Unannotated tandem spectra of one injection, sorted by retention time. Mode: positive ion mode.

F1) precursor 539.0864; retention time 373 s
mz = { 128.0608, 149.0556, 176.1589, 236.0672, 301.1401, 301.1888, 302.1417, 342.1627, 352.1017, 373.2405 };
rel_int = { 123, 98, 94, 125, 1000, 94, 225, 92, 88, 102 };

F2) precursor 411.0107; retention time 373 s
mz = { 134.1185, 275.0209, 279.0648, 292.0974, 302.1397, 307.1338, 310.6835, 324.2079, 335.1214, 365.2016 };
rel_int = { 464, 416, 432, 408, 400, 408, 440, 408, 1000, 832 };

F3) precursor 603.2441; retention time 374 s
mz = { 283.1716, 301.1394, 302.1455, 319.1474, 325.2127, 326.2098, 327.2289, 328.2280, 345.2333, 437.7072 };
rel_int = { 73, 1000, 117, 83, 580, 167, 202, 130, 123, 78 };

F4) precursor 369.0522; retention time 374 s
mz = { 177.0001, 209.9938, 257.1360, 275.1527, 285.1473, 301.1402, 302.1463, 325.2126, 348.2188, 366.2927 };
rel_int = { 89, 89, 84, 156, 99, 1000, 141, 114, 90, 134 };

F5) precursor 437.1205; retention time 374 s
mz = { 157.0832, 167.9967, 223.0425, 251.0726, 261.0429, 279.0493, 279.1035, 298.1308, 301.1384, 307.1353 };
rel_int = { 145, 158, 181, 362, 184, 135, 263, 316, 385, 1000 };

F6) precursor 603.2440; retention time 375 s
mz = { 301.1413, 302.1456, 322.2545, 325.1687, 325.2110, 326.2177, 327.1756, 327.2277, 328.2293, 601.3771 };
rel_int = { 1000, 78, 134, 101, 354, 96, 82, 234, 105, 92 };

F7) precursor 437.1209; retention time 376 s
mz = { 195.0107, 217.0520, 222.9913, 251.0755, 261.0422, 279.0540, 297.0654, 298.1321, 307.1358, 308.1381 };
rel_int = { 171, 130, 127, 148, 173, 262, 160, 190, 1000, 220 };

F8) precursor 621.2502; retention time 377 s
mz = { 301.1391, 302.1432, 325.2101, 341.2063, 342.2081, 343.1816, 343.2217, 344.2180, 345.2377, 478.7748 };
rel_int = { 1000, 226, 25, 65, 36, 34, 101, 25, 26, 21 };

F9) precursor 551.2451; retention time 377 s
mz = { 94.0739, 109.1054, 149.0186, 188.0719, 205.0917, 274.1499, 301.1371, 352.0981, 364.6716, 437.1960 };
rel_int = { 608, 658, 1000, 658, 696, 633, 987, 633, 722, 621 };

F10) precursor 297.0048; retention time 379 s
mz = { 67.8849, 103.0946, 117.0905, 159.1157, 160.9925, 215.0758, 217.0508, 257.2442, 279.0546, 295.2290 };
rel_int = { 694, 600, 588, 647, 706, 577, 1000, 788, 682, 565 };

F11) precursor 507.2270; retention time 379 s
mz = { 142.0583, 158.1072, 210.1147, 227.1647, 243.1219, 301.1366, 302.1394, 307.1370, 419.3163, 505.3040 };
rel_int = { 309, 297, 285, 309, 448, 1000, 297, 297, 321, 309 };

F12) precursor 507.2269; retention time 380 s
mz = { 128.0405, 142.0580, 158.0769, 226.9496, 231.0949, 286.3103, 301.1375, 302.1365, 427.2535, 474.1227 };
rel_int = { 152, 142, 140, 152, 169, 167, 1000, 191, 216, 176 };

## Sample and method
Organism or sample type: Cyanobacteria
Instrument: maXis
Preparation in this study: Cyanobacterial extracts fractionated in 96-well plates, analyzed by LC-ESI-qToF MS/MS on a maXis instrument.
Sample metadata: method: LC-ESI-qToF MS/MS, maXis
Project: Cyanobacteria
